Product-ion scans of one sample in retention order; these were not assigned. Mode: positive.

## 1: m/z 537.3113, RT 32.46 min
281.070:6 282.045:14 415.300:12 452.249:9 475.860:6 477.345:13 479.287:6 487.672:7 493.359:12 495.325:6 501.430:6 504.250:51 505.392:10 509.938:8 519.377:50 520.181:100 521.196:6 527.757:7

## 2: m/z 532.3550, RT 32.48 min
272.166:11 279.142:12 373.174:13 446.671:21 447.303:22 449.067:12 461.299:15 465.177:12 472.235:36 473.373:30 475.384:26 476.393:100 486.381:10 487.762:20 489.148:24 505.723:15 514.523:83 515.483:98

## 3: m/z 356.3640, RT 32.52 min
90.043:28 163.171:31 223.217:38 230.133:31 241.039:30 264.291:25 268.184:39 271.068:25 276.273:22 282.263:25 293.292:20 295.816:42 298.253:44 300.344:48 311.205:31 322.074:27 324.392:89 339.325:100

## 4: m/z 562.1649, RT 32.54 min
202.235:2 270.255:2 338.394:3 361.387:31 362.389:8 450.503:2 461.203:2 502.402:4 504.321:5 516.405:41 517.443:100 519.481:2 525.631:2 526.630:2 543.595:10 544.571:11 545.615:6 553.814:4

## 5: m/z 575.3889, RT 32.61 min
441.263:48 487.366:23 490.060:33 491.028:23 493.518:25 504.310:18 505.559:21 515.310:37 516.607:29 517.407:87 529.440:23 530.445:100 539.280:25 540.398:17 556.780:39 557.571:86 566.457:19 567.529:17

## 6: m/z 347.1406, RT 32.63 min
111.101:4 133.147:8 163.113:6 195.172:4 205.208:11 207.168:7 218.123:3 235.195:5 237.182:4 247.220:4 249.270:5 287.089:4 289.153:5 291.159:100 293.135:4 301.375:8 306.088:3 329.354:40

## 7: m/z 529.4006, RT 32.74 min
128.954:5 211.052:27 267.115:17 269.059:3 270.851:4 277.705:4 313.837:4 361.155:21 417.219:100 473.282:28

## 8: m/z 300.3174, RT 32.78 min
155.003:5 196.924:5 210.828:6 219.162:4 226.239:9 239.208:7 240.296:20 254.262:7 255.194:8 256.190:12 257.041:22 257.988:35 264.237:4 265.174:7 272.092:4 280.259:6 282.204:51 283.251:100

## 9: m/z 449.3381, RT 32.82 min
137.168:14 253.220:10 290.197:12 291.318:10 329.327:11 349.864:15 375.386:26 376.357:15 389.459:39 391.279:21 403.658:9 404.392:9 407.292:13 413.460:31 417.431:18 431.416:100 432.314:19 433.378:11

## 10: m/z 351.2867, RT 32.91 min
109.082:7 123.010:9 125.076:8 149.126:9 153.150:7 165.118:23 193.106:11 197.248:14 235.292:15 267.250:7 279.193:10 291.007:11 293.198:10 305.314:10 308.226:8 309.243:10 333.249:100 351.284:33

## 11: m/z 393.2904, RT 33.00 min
95.085:5 109.101:10 123.117:4 146.149:3 149.023:100 150.027:90 151.028:45 151.148:4 157.911:3 167.034:10 168.038:7 169.039:6 184.976:3 335.331:17 336.013:3 351.364:13

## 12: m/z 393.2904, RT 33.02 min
113.038:29 114.090:28 115.155:5 149.011:91 149.952:67 151.040:41 166.965:16 168.075:15 169.057:8 262.187:13 263.179:14 279.101:12 280.184:66 281.170:100 352.337:5 357.266:8 375.355:45 376.426:9

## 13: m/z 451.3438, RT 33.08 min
138.064:5 169.123:7 223.102:4 263.255:9 283.266:8 285.295:4 311.271:9 321.341:10 339.369:6 367.036:6 391.375:8 392.382:22 393.416:7 409.679:8 410.461:20 415.436:12 423.461:7 433.438:100

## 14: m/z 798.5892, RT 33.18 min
184.047:16 414.389:7 491.307:16 493.337:7 514.275:33 583.662:7 601.340:6 613.663:12 674.681:7 713.346:9 714.445:18 739.744:58 740.859:30 755.355:9 780.039:15 780.880:17 781.981:6 798.600:100

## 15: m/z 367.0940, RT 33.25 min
91.079:39 95.085:57 97.099:45 123.117:64 137.070:55 149.014:50 150.914:46 167.104:61 167.925:40 168.923:50 183.228:43 212.198:52 213.132:46 250.066:48 275.290:45 293.241:42 307.258:67 349.347:100

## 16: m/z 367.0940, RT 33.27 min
163.139:2 177.147:2 191.194:3 205.232:4 225.183:4 226.273:4 240.266:3 241.238:2 255.278:5 307.346:6 308.991:100 310.249:5 311.290:2 331.344:11 340.075:36 348.355:3 349.355:48 350.405:3

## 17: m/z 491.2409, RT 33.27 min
100.112:4 114.124:2 125.830:2 142.940:4 184.890:9 184.986:4 206.977:6 207.976:4 208.983:3 223.978:8 224.979:100 286.813:2 375.731:2 419.700:2 446.269:2 487.211:9 489.224:28 491.240:54

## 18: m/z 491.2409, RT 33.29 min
164.964:10 206.939:31 297.372:11 313.301:9 329.292:12 375.393:11 389.395:9 401.280:9 417.359:8 431.363:56 433.506:24 448.316:13 455.394:14 472.671:27 473.466:100 474.278:33 483.386:12 489.349:20

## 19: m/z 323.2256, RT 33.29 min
95.085:1 109.101:1 123.117:1 134.910:1 254.047:1 264.986:1 265.252:2 281.285:1 323.226:100

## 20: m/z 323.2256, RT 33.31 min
95.075:11 109.098:14 110.991:8 123.039:9 155.106:9 163.174:6 165.100:16 179.122:6 211.056:6 225.189:10 239.140:8 263.199:14 265.130:63 277.184:11 279.247:9 287.356:16 305.200:100 306.112:12

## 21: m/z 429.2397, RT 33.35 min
208.883:28 309.262:14 317.276:15 318.949:100 341.065:83 342.094:14 359.004:37 369.295:46 371.147:72 372.239:13 384.425:16 385.363:11 386.468:12 388.270:72 393.429:16 402.110:36 411.415:83 412.320:27

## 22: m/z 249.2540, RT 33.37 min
118.123:28 132.138:100 161.096:18 164.920:14

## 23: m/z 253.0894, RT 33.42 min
97.127:8 139.116:6 147.121:5 151.148:6 153.047:5 169.142:6 176.959:7 179.197:7 193.112:26 194.154:9 195.032:65 207.055:4 211.087:21 217.171:7 221.118:5 225.190:10 235.103:100 236.217:7

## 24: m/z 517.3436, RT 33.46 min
311.289:2 385.340:1 387.278:4 405.339:8 413.390:1 417.391:1 443.317:12 454.347:2 457.375:1 459.359:4 460.394:2 461.274:100 462.430:2 472.374:2 481.299:1 487.337:1 499.432:16 500.325:1

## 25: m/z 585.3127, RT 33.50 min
194.978:46 300.961:23 314.161:63 413.244:15 477.661:17 500.154:17 510.612:18 522.590:24 525.515:23 527.391:67 529.535:15 549.303:17 566.717:35 567.636:100 568.458:89 569.111:28 576.423:83 577.487:38

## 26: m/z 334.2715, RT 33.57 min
141.150:8 189.245:38 195.156:15 197.232:9 203.036:43 204.240:22 211.960:11 215.167:8 222.226:13 238.059:8 271.239:12 272.158:13 274.241:32 288.349:29 289.256:25 292.236:12 304.279:8 316.172:100

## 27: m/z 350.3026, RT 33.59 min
101.878:3 104.951:2 117.061:2 134.011:3 137.828:3 141.154:2 151.079:2 199.039:3 246.061:3 320.292:100 348.178:3 350.306:73

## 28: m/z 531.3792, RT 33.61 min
113.150:5 140.105:11 164.921:21 209.128:15 260.745:5 292.202:100 293.205:52 363.130:6 363.170:8 413.837:5 419.197:21 422.221:5 456.361:11 457.361:10 512.418:19 513.424:29 513.894:5 528.011:7

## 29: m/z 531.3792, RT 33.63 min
140.065:17 292.284:27 413.254:19 414.343:19 446.185:14 447.386:10 448.429:10 470.760:9 471.376:10 472.376:12 473.400:15 475.344:100 486.504:15 487.714:10 503.295:12 512.563:28 513.512:75 514.461:33

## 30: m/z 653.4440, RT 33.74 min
225.196:17 253.234:22 322.144:19 347.333:47 352.274:23 369.286:57 370.765:38 386.456:18 442.378:19 472.310:28 577.461:27 590.621:52 593.241:62 594.197:19 595.406:56 609.307:18 635.407:100 636.529:48

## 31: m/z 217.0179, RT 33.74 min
92.910:3 111.044:16 114.092:8 115.051:3 155.070:53 157.097:9 158.948:4 173.081:43 181.954:3 199.095:7 217.018:100

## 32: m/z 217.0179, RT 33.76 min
55.043:4 109.086:6 111.068:7 114.042:7 115.017:10 129.053:5 133.178:4 135.073:13 143.164:10 148.996:6 155.070:50 157.092:100 158.036:15 159.094:11 171.144:3 175.196:7 199.220:62 200.052:7

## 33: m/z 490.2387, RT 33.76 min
93.995:6 100.016:5 135.132:5 157.865:6 184.890:12 206.975:7 222.977:25 223.978:100 224.979:88 305.750:6 418.894:5 442.701:6 490.239:8

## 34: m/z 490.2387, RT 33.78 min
177.149:7 211.250:5 219.121:5 273.144:8 329.345:21 330.218:9 371.425:8 377.444:5 391.324:7 405.200:16 430.275:12 432.500:6 455.405:20 471.764:20 472.487:49 473.335:100 487.215:12 488.333:6

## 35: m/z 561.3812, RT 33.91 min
177.152:7 239.072:11 309.220:5 311.260:8 435.401:8 441.445:12 484.844:17 489.366:5 501.313:30 501.993:11 503.436:11 505.454:10 516.281:8 522.117:6 526.378:8 543.441:100 544.412:28 553.065:9

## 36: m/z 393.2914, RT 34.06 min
113.062:29 114.073:24 148.923:74 149.922:49 150.910:30 167.056:16 168.020:11 193.186:15 263.128:14 279.231:11 280.217:35 281.160:82 333.242:11 335.400:27 337.337:19 357.271:12 375.322:100 376.248:63

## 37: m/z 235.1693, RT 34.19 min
85.120:2 97.136:3 109.074:3 118.100:100 128.966:3 130.024:2 132.114:2 133.141:2 135.096:3 165.181:4 175.128:5 178.017:2 179.137:10 180.111:4 193.085:7 199.087:2 207.214:2 217.178:46

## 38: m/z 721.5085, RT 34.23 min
184.055:65 396.384:18 438.508:22 575.570:29 597.629:16 606.483:53 608.686:20 637.117:54 661.603:26 662.920:21 663.599:34 678.543:19 690.764:18 699.355:20 703.653:100 704.460:20 705.548:24 706.685:18

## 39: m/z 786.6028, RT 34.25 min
184.020:100 184.985:5 207.954:4 341.397:2 503.499:4 505.090:5 522.553:3 530.246:3 601.575:19 669.351:2 709.010:3 726.879:8 727.645:8 728.715:3 742.694:3 768.551:7 769.412:3 778.091:4

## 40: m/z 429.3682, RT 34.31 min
208.966:13 310.223:7 315.298:8 318.957:76 341.011:100 342.059:29 343.889:8 344.933:9 359.013:43 369.163:8 370.034:7 371.106:29 373.268:6 387.283:10 402.010:10 410.467:7 411.346:61 412.437:28

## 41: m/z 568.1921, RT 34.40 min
226.025:4 285.258:6 339.306:4 371.133:32 447.218:6 469.508:5 483.242:6 504.791:4 505.610:8 507.473:8 508.583:5 509.507:6 519.127:100 523.706:8 533.380:10 549.508:12 550.508:15 551.477:44

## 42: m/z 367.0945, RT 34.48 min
109.090:9 123.150:10 237.155:8 240.239:8 254.224:8 255.195:12 268.297:12 296.322:10 307.171:8 308.986:99 310.367:10 311.188:10 324.270:11 331.308:21 337.200:11 340.145:41 348.369:11 349.281:100

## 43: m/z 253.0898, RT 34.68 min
109.088:7 129.082:5 166.095:4 168.980:4 175.117:5 179.127:7 183.227:4 189.167:7 193.143:8 195.096:15 197.107:10 207.094:9 208.129:8 210.900:35 217.112:34 225.175:5 235.231:100 248.103:10

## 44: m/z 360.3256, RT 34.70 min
91.089:12 120.977:13 151.033:13 160.029:16 233.152:22 275.030:100 276.104:31 300.023:15 302.205:21 303.231:18 304.188:33 305.149:18 315.162:59 316.799:22 322.907:17 342.340:35 343.312:43 351.300:16

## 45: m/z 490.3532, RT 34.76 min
151.139:6 329.375:4 360.220:6 366.136:4 370.440:2 378.439:3 405.251:8 428.436:4 430.481:3 432.034:7 433.497:6 434.429:3 448.326:4 455.267:18 472.538:31 473.386:100 481.541:5 482.151:4

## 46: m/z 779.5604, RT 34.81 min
498.229:23 575.660:19 594.577:37 649.263:16 654.853:43 655.801:54 681.670:34 692.489:19 695.392:26 703.487:15 718.083:16 720.547:26 721.510:100 736.899:17 743.785:19 749.493:26 761.532:66 762.641:29

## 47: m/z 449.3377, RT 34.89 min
142.058:6 193.206:6 309.226:8 359.431:9 363.988:5 365.066:5 388.411:5 389.344:19 391.331:13 393.447:10 404.337:6 407.442:7 413.383:17 421.473:5 431.477:100 432.496:12 440.419:7 441.350:9

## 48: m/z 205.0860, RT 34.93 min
93.020:9 109.096:21 117.978:17 134.095:18 140.089:11 141.065:4 145.062:6 146.996:7 148.159:7 149.139:8 152.089:23 163.073:91 164.051:100 165.085:11 170.219:11 187.048:25 188.147:59

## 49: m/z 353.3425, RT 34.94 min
95.085:16 97.101:17 109.101:49 111.117:21 121.101:9 123.117:33 125.096:12 125.132:11 128.954:16 137.133:12 149.132:38 151.148:22 167.143:10 191.179:17 268.896:10 317.320:11 335.328:26 353.338:100

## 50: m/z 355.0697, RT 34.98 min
139.968:7 181.228:7 243.254:14 255.281:19 267.091:100 268.198:14 269.126:20 271.225:12 281.336:15 285.049:47 288.305:7 289.219:10 295.288:13 299.374:26 324.403:20 325.344:12 326.382:21 339.230:18

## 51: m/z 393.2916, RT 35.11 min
111.077:7 113.070:11 113.987:7 137.060:6 148.962:34 149.932:32 150.979:19 163.055:6 167.088:9 168.043:8 263.223:14 280.226:44 281.160:44 333.350:9 335.263:33 375.345:100 376.430:39 384.832:21

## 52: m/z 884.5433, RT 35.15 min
227.221:71 361.023:34 668.457:32 699.947:30 701.564:41 730.538:49 769.354:31 797.613:100 799.474:38 803.675:27 825.666:66 826.274:46 827.341:33 841.779:28 848.781:54 852.840:51 866.533:61 875.118:41

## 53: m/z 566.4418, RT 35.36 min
184.113:4 307.115:3 320.979:3 361.335:5 369.314:100 463.275:4 478.298:4 481.290:8 503.520:6 506.513:8 507.478:6 508.528:9 509.372:4 524.159:3 530.348:3 531.410:14 548.386:37 549.508:31

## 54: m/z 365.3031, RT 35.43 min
95.984:4 97.101:5 97.975:4 109.101:6 111.116:7 119.019:4 123.117:5 128.953:5 137.132:6 147.923:5 224.222:4 225.839:4 365.306:100

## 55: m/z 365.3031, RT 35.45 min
111.124:7 183.060:7 193.100:7 197.205:11 235.270:10 239.267:9 263.283:6 281.073:7 297.170:6 305.259:12 306.162:7 307.261:10 319.329:7 322.173:7 323.265:6 329.380:12 347.316:100 348.421:17

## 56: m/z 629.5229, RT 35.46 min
98.096:1 363.273:1 364.282:1 431.337:16 461.335:2 475.401:8 487.401:2 500.405:1 517.398:32 543.462:7 555.457:1 556.466:1 557.474:1 571.396:1 614.497:1 629.523:100

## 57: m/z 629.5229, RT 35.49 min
364.368:4 431.381:20 432.385:3 461.379:6 475.424:8 476.493:2 487.429:7 500.541:1 517.446:100 518.455:14 543.520:13 544.531:3 571.591:2 573.631:2 599.577:3 611.634:3 612.609:1 614.560:1

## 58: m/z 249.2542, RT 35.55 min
95.016:1 109.083:3 118.062:30 127.128:1 132.082:100 161.086:1 163.120:1 165.104:2 176.196:4 176.814:1 179.178:2 189.152:4 193.172:1 203.112:3 207.253:2 221.265:2 222.281:2 232.176:2

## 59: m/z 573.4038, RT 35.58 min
191.224:12 270.118:13 300.034:14 348.174:11 429.341:11 441.378:12 457.525:9 485.449:20 488.203:9 510.678:14 513.480:32 515.458:65 527.418:17 530.467:19 541.627:13 545.570:11 555.353:100 556.591:20

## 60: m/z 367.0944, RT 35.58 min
95.085:45 97.101:77 109.101:77 111.080:62 111.116:45 112.103:32 121.101:34 123.117:100 129.043:31 129.091:43 132.163:31 137.133:72 153.837:26 218.834:30 258.951:34 329.134:30 347.691:33 348.326:37

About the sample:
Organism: Homo sapiens
Instrument: LTQ Orbitrap Velos
Time: 12 h
Treatment: mock infection (no virus)
Method: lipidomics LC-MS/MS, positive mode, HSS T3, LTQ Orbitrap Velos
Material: primary lung fibroblasts
Dataset: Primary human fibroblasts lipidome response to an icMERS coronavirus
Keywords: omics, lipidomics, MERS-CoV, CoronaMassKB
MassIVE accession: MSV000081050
